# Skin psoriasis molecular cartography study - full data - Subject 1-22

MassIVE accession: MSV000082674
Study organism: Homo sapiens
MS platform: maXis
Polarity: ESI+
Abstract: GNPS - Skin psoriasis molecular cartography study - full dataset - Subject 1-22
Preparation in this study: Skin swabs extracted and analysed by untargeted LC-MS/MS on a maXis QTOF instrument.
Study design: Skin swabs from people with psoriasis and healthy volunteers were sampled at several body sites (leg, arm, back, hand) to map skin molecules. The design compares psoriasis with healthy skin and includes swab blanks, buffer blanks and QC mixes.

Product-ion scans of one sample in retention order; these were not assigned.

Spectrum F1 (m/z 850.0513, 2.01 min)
225.0455 (297), 237.0621 (285), 242.1084 (228), 284.8013 (240), 299.0421 (297), 385.0118 (257), 448.0988 (314), 452.9639 (240), 472.9422 (291), 524.9768 (308), 538.8826 (354), 612.9874 (285), 652.1823 (268), 675.9705 (314), 725.9704 (234), 808.0000 (999), 808.9054 (314), 809.0524 (234)

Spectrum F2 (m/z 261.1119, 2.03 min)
97.0972 (460), 99.0857 (548), 115.1113 (292), 117.0539 (504), 149.0119 (513), 155.0736 (495), 180.1070 (389), 183.1586 (124), 188.0699 (504), 217.0860 (300), 225.1453 (460), 242.0589 (407), 243.1396 (521), 243.1892 (460), 261.1098 (999)

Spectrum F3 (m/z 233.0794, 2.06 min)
95.0880 (296), 110.9751 (204), 125.0405 (92), 133.1093 (368), 139.0761 (342), 150.9426 (263), 174.1202 (335), 181.0849 (368), 184.1069 (85), 187.9871 (105), 205.0695 (375), 216.1293 (381), 217.1066 (99), 231.0526 (296), 233.0775 (999)

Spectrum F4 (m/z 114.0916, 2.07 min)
91.5432 (409), 114.0926 (999)

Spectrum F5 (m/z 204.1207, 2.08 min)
123.1206 (463), 146.9564 (329), 152.0878 (268), 159.0098 (213), 163.9432 (250), 179.9577 (317), 185.0847 (238), 186.0162 (274), 186.0813 (402), 187.0942 (999)

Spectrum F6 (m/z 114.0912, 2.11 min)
96.0773 (257), 114.0913 (999)

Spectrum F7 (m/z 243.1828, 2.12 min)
81.0671 (448), 95.0875 (999), 97.0658 (413), 99.0442 (386), 102.0884 (710), 102.1144 (496), 123.1162 (517), 135.1191 (462), 147.1082 (386), 154.0035 (282), 163.0636 (338), 189.0898 (255), 191.0384 (441), 199.9659 (393), 209.1232 (248), 226.1473 (386), 227.0421 (538), 243.1806 (834)

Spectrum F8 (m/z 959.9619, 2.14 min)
168.0668 (210), 177.0493 (526), 223.0964 (511), 384.9611 (240), 412.0741 (308), 418.1170 (233), 483.8514 (293), 514.5393 (300), 519.1582 (368), 557.0587 (390), 568.1395 (225), 650.1683 (353), 814.0473 (255), 822.9937 (368), 861.2040 (263), 940.9815 (248), 957.9981 (293), 959.9559 (999)

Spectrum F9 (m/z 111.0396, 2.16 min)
79.0165 (344), 87.0036 (368), 88.0224 (413), 97.0306 (385), 98.9927 (379), 99.0106 (999), 99.0897 (149), 109.0381 (390)

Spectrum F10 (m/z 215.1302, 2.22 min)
91.0532 (736), 113.9392 (999), 129.0875 (694), 133.0910 (888), 151.8820 (278), 154.9723 (638), 181.0876 (611), 199.0956 (943), 215.1311 (555)

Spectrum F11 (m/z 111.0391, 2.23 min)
87.0018 (460), 88.0227 (482), 88.1030 (120), 96.0073 (999), 96.1320 (191), 97.0265 (864), 99.0107 (482), 99.0938 (128), 100.0300 (283), 108.0151 (347)

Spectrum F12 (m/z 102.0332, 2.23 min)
79.0186 (537), 88.0233 (772), 90.5266 (999), 97.0307 (573), 99.5324 (970)

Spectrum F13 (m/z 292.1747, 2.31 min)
97.0677 (231), 114.0536 (219), 132.0654 (380), 160.0617 (999), 161.0596 (215), 175.1262 (297), 180.1363 (223), 188.1178 (293), 195.1405 (215), 199.1122 (198), 241.2400 (202), 243.2976 (186), 257.1420 (215), 272.9897 (198), 273.0882 (289), 274.1833 (289), 276.1747 (400), 290.1469 (235)

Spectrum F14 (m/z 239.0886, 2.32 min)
99.0442 (92), 107.0831 (86), 117.0969 (85), 133.0955 (77), 140.9815 (68), 161.0113 (79), 172.0878 (92), 179.1372 (62), 181.1624 (103), 185.0981 (73), 195.1155 (72), 196.9246 (65), 203.0673 (66), 203.1579 (77), 223.1142 (65), 229.0353 (100), 237.1263 (69), 239.0887 (999)

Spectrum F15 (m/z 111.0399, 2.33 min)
81.5170 (335), 89.5061 (410), 90.5359 (352), 98.5140 (999), 99.0132 (410), 99.5295 (398), 99.7954 (35)

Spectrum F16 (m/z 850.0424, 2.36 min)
203.0673 (384), 227.0121 (321), 245.9343 (321), 331.0497 (370), 344.0071 (307), 345.9789 (307), 375.9383 (335), 402.0911 (377), 501.1605 (999), 505.1178 (300), 595.6635 (377), 613.0121 (321), 623.2975 (384), 653.1218 (349), 659.1459 (363), 765.3505 (342), 809.0054 (475), 850.0303 (321)

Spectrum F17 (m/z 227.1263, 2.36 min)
86.1047 (508), 99.0838 (508), 111.0735 (467), 149.0657 (548), 149.0993 (500), 149.1285 (516), 153.9592 (403), 167.1378 (403), 169.1304 (395), 178.0612 (266), 179.0734 (387), 181.0500 (427), 186.1463 (451), 194.0562 (411), 209.0801 (370), 209.1555 (999), 210.1565 (419), 211.0942 (419)

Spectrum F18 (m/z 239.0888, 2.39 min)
74.9544 (36), 93.0442 (53), 97.0991 (52), 107.0995 (70), 109.0276 (51), 109.0608 (48), 123.1183 (60), 163.0827 (125), 179.0174 (49), 179.0706 (65), 187.1076 (41), 195.1293 (41), 203.0911 (70), 204.1536 (44), 208.0693 (79), 221.1142 (54), 223.0992 (38), 239.0879 (999)

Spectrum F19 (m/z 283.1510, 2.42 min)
113.0918 (376), 151.0792 (345), 177.0942 (351), 189.1198 (271), 195.9660 (308), 221.1408 (314), 224.0980 (265), 225.1169 (296), 239.1479 (358), 246.0308 (314), 249.1400 (265), 260.1023 (506), 261.0361 (314), 265.1450 (900), 266.1420 (278), 267.1613 (278), 281.1827 (259), 283.1515 (999)

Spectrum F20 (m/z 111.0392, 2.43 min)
79.0147 (407), 87.0035 (540), 88.0301 (437), 96.0110 (999), 97.0305 (725), 97.1049 (133), 97.1265 (104), 99.0103 (518), 100.0298 (459), 111.0378 (392)

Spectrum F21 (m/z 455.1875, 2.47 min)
112.0751 (292), 165.0573 (372), 173.0750 (354), 182.0813 (273), 213.0221 (279), 226.1084 (341), 231.0917 (323), 239.0913 (726), 240.0896 (999), 241.0900 (329), 243.1240 (298), 267.1549 (329), 279.1697 (316), 316.9057 (478), 327.0395 (416), 356.1320 (379), 363.3715 (366), 371.1623 (279)

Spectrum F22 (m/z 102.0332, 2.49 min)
79.0175 (557), 88.0227 (831), 97.0296 (999)

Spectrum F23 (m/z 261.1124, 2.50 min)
95.0705 (551), 99.0401 (378), 113.0558 (393), 139.1088 (511), 151.0719 (472), 155.0760 (433), 157.9860 (511), 173.0958 (378), 181.1275 (606), 189.1225 (433), 197.1331 (417), 209.1144 (519), 210.1131 (496), 225.1676 (999), 243.0526 (440), 243.1326 (637), 243.1580 (370), 248.0210 (535)

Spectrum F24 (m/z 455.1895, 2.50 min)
102.0521 (369), 113.0981 (503), 184.0717 (262), 195.0682 (361), 210.0785 (326), 211.1055 (369), 239.0911 (999), 240.0916 (553), 241.1463 (602), 251.1261 (347), 265.1408 (369), 267.1516 (347), 268.0979 (361), 268.1663 (326), 347.1443 (255), 349.0842 (383), 436.3266 (319), 453.2497 (581)

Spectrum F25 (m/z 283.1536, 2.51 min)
95.0530 (324), 99.0461 (340), 108.9632 (269), 117.0969 (252), 132.1065 (291), 153.1608 (269), 181.0124 (291), 185.1494 (357), 198.0056 (351), 203.1266 (340), 213.0336 (357), 213.0858 (263), 251.0136 (274), 251.0955 (307), 265.0760 (384), 265.1418 (450), 276.9452 (313), 283.1495 (999)

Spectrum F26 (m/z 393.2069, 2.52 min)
132.0517 (284), 169.1328 (341), 171.0228 (227), 184.0959 (246), 185.1602 (232), 208.1065 (260), 224.1515 (232), 233.0813 (251), 236.9793 (256), 242.0711 (237), 282.0934 (355), 289.1149 (279), 310.1717 (260), 319.9634 (223), 371.2770 (341), 377.3345 (402), 382.1498 (336), 393.2091 (999)

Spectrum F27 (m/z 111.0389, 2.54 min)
87.0072 (999), 106.0160 (815)

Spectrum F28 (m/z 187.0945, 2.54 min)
91.0492 (407), 95.0850 (584), 105.0297 (423), 105.0663 (315), 111.0944 (346), 117.0711 (300), 123.0821 (907), 125.1160 (522), 126.0539 (377), 133.0656 (553), 136.0218 (461), 141.0909 (999), 151.0719 (330), 159.1011 (369), 170.0882 (423), 175.0367 (476), 177.0281 (446), 187.0928 (645)

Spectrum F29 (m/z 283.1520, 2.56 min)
156.1126 (166), 157.1002 (117), 170.9942 (124), 197.1227 (139), 209.0828 (156), 210.0123 (126), 235.0950 (181), 238.0977 (131), 240.2313 (129), 244.0858 (141), 247.1015 (139), 247.1609 (151), 249.1087 (129), 263.0926 (126), 265.1377 (121), 268.0785 (146), 270.1559 (198), 283.1510 (999)

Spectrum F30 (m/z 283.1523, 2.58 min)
95.0492 (372), 109.0670 (363), 121.0251 (223), 123.0455 (327), 125.0948 (345), 127.1096 (254), 183.0993 (227), 183.1692 (254), 229.1224 (263), 234.8450 (245), 239.9570 (241), 251.0829 (272), 260.0894 (277), 261.0425 (254), 265.2509 (272), 267.1158 (227), 281.1327 (223), 283.1510 (999)

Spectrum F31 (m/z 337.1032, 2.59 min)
121.0995 (263), 122.0749 (183), 143.1199 (290), 163.0737 (178), 166.0881 (187), 173.1194 (205), 181.0445 (219), 183.1046 (236), 224.0920 (219), 252.1803 (192), 259.1317 (187), 271.0420 (263), 296.0276 (205), 302.1748 (254), 305.0916 (227), 309.1747 (192), 335.1830 (428), 337.1035 (999)

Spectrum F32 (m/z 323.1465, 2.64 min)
107.8662 (273), 114.0664 (340), 141.0901 (340), 151.0817 (251), 155.0785 (363), 185.1278 (301), 203.1012 (268), 227.0300 (363), 227.0929 (257), 240.0896 (251), 245.0994 (329), 245.2114 (268), 258.1855 (340), 264.0317 (279), 266.1421 (363), 292.0565 (273), 316.6898 (312), 323.1478 (999)

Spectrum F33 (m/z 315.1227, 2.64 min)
110.9792 (246), 123.0786 (232), 130.0989 (288), 149.0590 (999), 150.0621 (242), 157.1338 (297), 183.0482 (246), 185.1251 (256), 213.0714 (321), 253.1157 (260), 269.0982 (246), 272.0969 (390), 274.0878 (283), 279.1408 (297), 282.0836 (274), 295.1562 (246), 297.0685 (232), 313.1725 (288)

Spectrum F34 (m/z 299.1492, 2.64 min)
83.0842 (971), 99.0422 (689), 115.0451 (872), 123.1151 (703), 145.0658 (999), 166.0933 (746), 171.0800 (703), 193.1410 (957), 195.1238 (943), 202.1093 (859), 203.1069 (816), 204.1451 (802), 212.0454 (971), 219.0704 (718), 223.1289 (774), 239.0922 (788), 265.0761 (774), 265.1409 (732)

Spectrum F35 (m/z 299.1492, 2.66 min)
95.0900 (549), 97.0267 (475), 133.0634 (606), 135.0429 (450), 137.0650 (467), 157.0829 (467), 179.1106 (442), 187.0800 (426), 193.1313 (557), 203.0872 (442), 218.1418 (540), 225.0963 (459), 237.0193 (459), 239.0936 (999), 263.1218 (426), 263.1669 (426), 283.1565 (500), 297.1672 (467)

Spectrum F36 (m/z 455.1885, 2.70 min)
109.0650 (178), 127.0401 (167), 140.0671 (122), 166.0780 (122), 167.1454 (146), 221.0788 (122), 225.1051 (157), 235.0858 (135), 239.0901 (999), 239.1244 (122), 240.1081 (157), 247.0266 (151), 247.1015 (200), 247.1422 (154), 286.2086 (173), 301.0564 (178), 388.1620 (170), 392.1161 (127)

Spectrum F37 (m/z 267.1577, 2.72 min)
97.1050 (249), 111.0787 (205), 157.0828 (341), 167.0786 (201), 172.0487 (174), 182.1564 (184), 185.0561 (269), 185.1175 (184), 189.1253 (174), 193.0826 (211), 213.1095 (228), 220.1369 (218), 221.1587 (188), 222.1679 (177), 231.1212 (453), 249.1124 (590), 256.0657 (191), 267.1552 (999)

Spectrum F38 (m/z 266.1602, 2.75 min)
111.0211 (356), 119.0497 (246), 127.0514 (237), 133.1024 (242), 139.1136 (258), 157.0629 (254), 160.0517 (258), 175.0710 (225), 175.0999 (250), 189.0898 (237), 203.0900 (237), 213.1121 (237), 231.1210 (287), 231.1473 (311), 247.0297 (307), 248.0055 (242), 249.1104 (999), 250.1126 (270)

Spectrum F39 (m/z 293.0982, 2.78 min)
95.0744 (416), 109.1003 (812), 122.0252 (916), 123.0764 (354), 132.0692 (812), 157.1800 (381), 160.0626 (999), 161.0668 (389), 178.0957 (444), 180.0776 (513), 184.0717 (603), 201.0778 (312), 203.0686 (361), 206.0840 (444), 249.0779 (354), 259.0678 (368), 267.1451 (305), 293.0968 (784)

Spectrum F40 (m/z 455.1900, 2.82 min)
99.0481 (84), 167.0400 (59), 185.9428 (69), 186.9173 (69), 217.0712 (64), 235.1407 (73), 239.0884 (999), 239.1269 (69), 240.0920 (253), 241.0903 (102), 242.1005 (63), 252.1615 (56), 253.1378 (58), 278.1310 (60), 279.0833 (60), 302.1140 (66), 308.1026 (59), 365.1888 (56)

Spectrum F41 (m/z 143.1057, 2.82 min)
83.0842 (535), 84.9590 (384), 97.0991 (482), 98.1027 (526), 101.0944 (508), 106.9638 (446), 118.9586 (392), 125.0957 (999), 126.0963 (839), 143.1045 (508)

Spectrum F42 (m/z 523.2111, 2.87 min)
137.0624 (105), 178.1194 (96), 182.0490 (93), 219.1039 (152), 220.0675 (220), 221.0701 (102), 238.0802 (497), 289.1127 (114), 307.1110 (999), 307.1507 (130), 308.1150 (170), 309.1816 (123), 327.1566 (104), 343.1040 (125), 365.0671 (110), 414.7657 (138), 504.3133 (91), 520.3231 (163)

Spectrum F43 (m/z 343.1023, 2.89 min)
85.0692 (335), 86.0954 (261), 125.0581 (247), 132.1012 (678), 140.0929 (247), 163.9048 (339), 181.0464 (999), 181.1301 (408), 185.1601 (261), 189.0896 (293), 191.0630 (275), 213.1620 (463), 244.1913 (238), 271.1696 (270), 301.0838 (284), 309.1606 (280), 314.1299 (247), 325.0961 (243)

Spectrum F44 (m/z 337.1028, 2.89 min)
149.0967 (746), 150.0474 (493), 180.1095 (632), 205.1261 (531), 226.1411 (632), 233.1086 (544), 235.0948 (480), 249.1117 (658), 261.0392 (582), 278.0778 (619), 281.1126 (506), 285.1736 (455), 293.1104 (557), 312.0757 (784), 314.1037 (860), 328.0682 (658), 335.1927 (658), 337.1043 (999)

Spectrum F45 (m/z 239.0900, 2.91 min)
81.0671 (146), 120.0812 (97), 137.0624 (111), 151.0793 (128), 151.0963 (56), 163.0734 (105), 192.1051 (74), 205.1205 (87), 209.1518 (109), 220.1133 (89), 223.0926 (95), 227.0569 (105), 239.0905 (999)

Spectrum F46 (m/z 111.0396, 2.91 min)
80.8685 (42), 86.9053 (92), 87.0040 (539), 96.0129 (354), 97.0325 (333), 99.0125 (999), 100.0318 (503), 109.0401 (475)

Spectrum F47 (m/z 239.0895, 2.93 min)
101.1025 (98), 115.0793 (81), 116.9249 (70), 120.0823 (101), 125.0783 (71), 131.0667 (79), 135.0752 (22), 151.0916 (90), 163.0763 (81), 163.0992 (65), 181.0901 (93), 184.0313 (65), 192.1033 (78), 205.2004 (82), 217.0157 (71), 221.1173 (70), 221.1557 (59), 239.0893 (999)

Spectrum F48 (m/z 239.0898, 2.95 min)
97.0736 (111), 109.0982 (141), 113.9411 (38), 114.1067 (133), 149.1357 (123), 175.0236 (116), 181.0887 (146), 182.0410 (201), 191.0411 (171), 194.1614 (131), 205.1205 (111), 206.0526 (70), 220.1251 (103), 221.0374 (68), 223.0280 (98), 223.1301 (128), 223.1735 (73), 239.0883 (999)

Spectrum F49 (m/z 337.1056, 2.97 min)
120.0975 (333), 159.1049 (438), 171.7880 (450), 175.0762 (364), 185.1224 (475), 196.0023 (321), 234.1753 (321), 285.1670 (290), 287.1477 (327), 297.1267 (327), 301.2081 (469), 307.1403 (296), 317.0720 (327), 319.1248 (271), 332.6681 (296), 335.1092 (284), 335.1856 (321), 337.1053 (999)

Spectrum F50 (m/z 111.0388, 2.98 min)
88.0040 (999), 88.0245 (791), 97.0267 (930), 99.0127 (971)

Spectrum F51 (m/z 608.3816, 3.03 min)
151.0402 (460), 181.0491 (460), 182.9945 (401), 197.1283 (452), 212.1062 (416), 241.1474 (642), 265.1345 (401), 267.1562 (722), 297.1200 (460), 309.2308 (481), 327.1833 (401), 337.0956 (408), 345.2138 (401), 353.1596 (408), 365.1964 (598), 486.1630 (445), 502.3068 (408), 608.3792 (999)

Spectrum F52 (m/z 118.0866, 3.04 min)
90.9526 (185), 118.0860 (999)

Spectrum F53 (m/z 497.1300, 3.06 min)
101.0665 (352), 118.8481 (285), 120.0801 (321), 121.0865 (311), 133.0634 (301), 145.0611 (326), 151.0378 (336), 155.0217 (387), 169.0968 (387), 181.0477 (999), 199.0674 (290), 255.1149 (311), 278.1411 (326), 281.1620 (398), 297.1497 (296), 315.1424 (296), 333.1907 (321), 495.1815 (336)

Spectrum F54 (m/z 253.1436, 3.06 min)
111.0882 (324), 121.0668 (444), 125.0983 (500), 149.1406 (564), 155.0687 (611), 159.1201 (296), 181.0929 (583), 209.1174 (490), 217.0450 (564), 229.0204 (583), 231.9358 (472), 235.0981 (555), 237.1386 (324), 237.1662 (453), 253.1431 (999)

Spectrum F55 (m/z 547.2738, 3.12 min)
133.0611 (203), 133.0954 (191), 166.1035 (176), 181.0559 (185), 212.9263 (203), 219.0881 (157), 233.1087 (182), 261.0137 (160), 267.0704 (206), 269.1634 (173), 285.1306 (999), 286.1817 (197), 287.1477 (200), 340.9167 (154), 445.1199 (166), 452.9933 (166), 498.2737 (188), 527.0054 (176)

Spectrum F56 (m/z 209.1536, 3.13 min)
97.9885 (207), 99.0402 (393), 105.0317 (317), 119.0714 (207), 124.0266 (462), 133.0954 (207), 135.0812 (475), 141.0924 (269), 146.0948 (379), 149.0600 (999), 149.1284 (282), 151.1061 (289), 177.0533 (427), 191.1455 (248), 192.1500 (441), 193.0908 (207)

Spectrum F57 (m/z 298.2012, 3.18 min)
76.0391 (983), 95.0919 (552), 105.0684 (609), 121.0995 (560), 133.0679 (487), 137.0904 (536), 137.1323 (504), 147.1122 (512), 156.0679 (495), 169.0863 (560), 181.1570 (569), 187.1511 (853), 205.1589 (495), 207.1041 (528), 240.1628 (999), 241.1685 (634), 254.1795 (577), 281.1761 (495)

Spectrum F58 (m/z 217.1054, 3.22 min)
111.0987 (50), 111.9594 (118), 125.0961 (263), 139.0034 (309), 145.0683 (250), 149.0678 (241), 155.0706 (863), 165.0268 (182), 165.1008 (186), 171.1035 (277), 173.0802 (254), 177.0256 (272), 183.1009 (204), 193.0363 (331), 199.1347 (250), 201.1159 (277), 204.0714 (300), 217.1063 (999)

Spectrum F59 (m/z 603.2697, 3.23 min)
155.0811 (85), 205.0826 (67), 209.0534 (79), 227.0588 (195), 228.0568 (99), 235.0981 (69), 245.0709 (320), 246.0725 (95), 263.0808 (268), 292.0906 (75), 359.1473 (66), 413.1671 (81), 415.1637 (999), 415.2166 (89), 416.1617 (274), 417.1700 (75), 433.1767 (94), 568.3196 (65)

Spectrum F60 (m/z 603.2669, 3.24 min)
130.0808 (162), 137.0555 (183), 167.0683 (154), 173.0593 (188), 207.9920 (172), 215.1221 (193), 225.1469 (156), 245.0696 (292), 307.1498 (256), 308.3854 (175), 338.9559 (183), 365.1927 (162), 415.0980 (162), 415.1608 (999), 418.1616 (177), 459.1194 (162), 558.5375 (159), 603.2726 (162)

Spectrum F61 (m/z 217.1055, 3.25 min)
111.0410 (292), 113.1299 (422), 115.0750 (329), 137.0618 (261), 139.1112 (428), 153.0527 (391), 155.0649 (292), 155.1082 (298), 156.0704 (298), 165.1263 (267), 176.0271 (385), 181.0847 (323), 193.0356 (453), 199.1262 (341), 201.1116 (410), 201.1455 (385), 213.0337 (434), 217.1081 (999)

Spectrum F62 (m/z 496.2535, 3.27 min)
107.0461 (979), 121.0624 (310), 127.0827 (315), 146.0997 (330), 161.1037 (354), 166.0933 (315), 167.0940 (320), 177.0943 (335), 187.1131 (567), 188.1178 (340), 205.1263 (335), 208.8127 (310), 285.1368 (383), 286.1986 (378), 301.1185 (349), 317.1777 (999), 327.2121 (291), 335.1711 (291)

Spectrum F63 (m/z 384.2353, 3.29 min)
102.0642 (110), 109.0650 (101), 125.1049 (98), 133.0863 (142), 155.1429 (111), 156.1449 (110), 164.0806 (100), 164.1010 (108), 165.0906 (87), 199.1235 (85), 219.1000 (88), 230.0805 (90), 232.1174 (85), 233.1240 (100), 339.2488 (85), 355.0825 (98), 382.2224 (249), 384.2335 (999)

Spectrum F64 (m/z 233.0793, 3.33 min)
98.0317 (72), 119.0713 (56), 125.0982 (85), 140.0741 (56), 151.0593 (49), 153.0944 (63), 167.9507 (67), 171.1216 (53), 173.0807 (222), 190.0695 (57), 190.0942 (55), 199.1401 (65), 205.9955 (87), 215.1278 (55), 217.1082 (119), 217.1132 (177), 218.1885 (59), 233.0806 (999)

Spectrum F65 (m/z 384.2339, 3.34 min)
126.0628 (137), 134.0857 (130), 149.0931 (112), 161.1374 (132), 183.1396 (123), 207.0554 (125), 208.7580 (116), 210.0929 (116), 217.1122 (134), 243.1673 (128), 253.1188 (103), 258.1151 (141), 267.1548 (103), 345.0511 (143), 345.2283 (164), 351.1039 (114), 355.1159 (128), 384.2345 (999)

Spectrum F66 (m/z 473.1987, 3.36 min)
84.0419 (91), 99.0461 (78), 109.0671 (83), 127.0715 (82), 136.0844 (97), 165.1365 (97), 184.0744 (126), 218.1094 (94), 233.0706 (94), 269.1406 (88), 293.1208 (101), 293.2229 (88), 296.1373 (90), 323.2291 (99), 343.1963 (90), 359.1584 (94), 412.6876 (107), 473.2013 (999)

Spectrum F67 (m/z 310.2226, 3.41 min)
78.9758 (562), 117.0862 (495), 125.0604 (462), 133.0840 (999), 135.0890 (528), 146.8551 (454), 147.0768 (495), 162.0801 (562), 196.0218 (520), 198.1232 (487), 204.0940 (454), 227.0480 (578), 241.0362 (562), 251.0862 (562), 270.8327 (471), 278.3366 (586), 291.1535 (776), 303.9053 (512)

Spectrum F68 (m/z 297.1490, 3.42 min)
93.0691 (477), 106.0753 (440), 149.1331 (552), 167.1376 (455), 171.0929 (432), 197.0594 (745), 223.0724 (515), 223.1674 (581), 237.0942 (999), 249.0929 (581), 256.1259 (537), 271.0746 (477), 277.1172 (447), 277.1537 (798), 278.1586 (507), 279.1477 (679), 287.1476 (462), 297.1448 (708)

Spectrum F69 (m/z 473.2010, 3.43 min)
102.0902 (151), 117.0882 (172), 184.0716 (140), 193.0852 (148), 222.0492 (140), 225.1437 (156), 233.0752 (145), 264.0995 (140), 277.1603 (145), 298.2035 (191), 304.0334 (170), 321.1414 (140), 323.1753 (140), 329.2792 (167), 372.1240 (140), 421.2402 (151), 463.2602 (151), 473.2010 (999)

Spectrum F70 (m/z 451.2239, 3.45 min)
122.0859 (535), 154.1021 (526), 155.0709 (999), 193.1238 (571), 195.0959 (517), 209.0941 (607), 217.1080 (928), 221.9781 (500), 235.0887 (482), 242.1483 (455), 243.1486 (678), 251.1487 (491), 261.1291 (464), 335.1562 (607), 388.4594 (714), 406.1909 (580), 411.1581 (723), 437.2388 (500)

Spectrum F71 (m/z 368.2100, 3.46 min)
124.0508 (374), 143.1137 (361), 171.1030 (355), 222.1499 (349), 235.1374 (343), 248.1618 (349), 251.1219 (999), 257.0748 (368), 271.1630 (368), 293.1308 (368), 298.0352 (386), 309.1608 (337), 310.3432 (441), 331.1866 (368), 331.2263 (349), 343.1297 (368), 349.1961 (582), 366.1960 (527)

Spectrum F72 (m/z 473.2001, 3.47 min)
107.0892 (186), 125.0582 (203), 133.0885 (200), 161.1349 (174), 182.1295 (174), 202.0854 (177), 219.0998 (245), 231.0796 (192), 239.1602 (174), 270.9144 (168), 273.1176 (183), 294.1427 (174), 356.0569 (200), 414.2680 (200), 419.1376 (298), 424.2159 (233), 439.2757 (177), 473.1983 (999)

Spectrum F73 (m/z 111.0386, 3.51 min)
88.0226 (999), 96.0110 (813), 100.1293 (440)

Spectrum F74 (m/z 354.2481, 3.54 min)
83.0824 (265), 89.0590 (286), 103.0749 (546), 147.1082 (338), 173.0540 (270), 173.1220 (297), 177.1127 (265), 177.1313 (349), 178.1142 (281), 193.0301 (312), 209.1173 (312), 243.1178 (343), 251.0180 (265), 265.0599 (354), 274.9046 (312), 294.1905 (317), 308.1061 (317), 354.2446 (999)
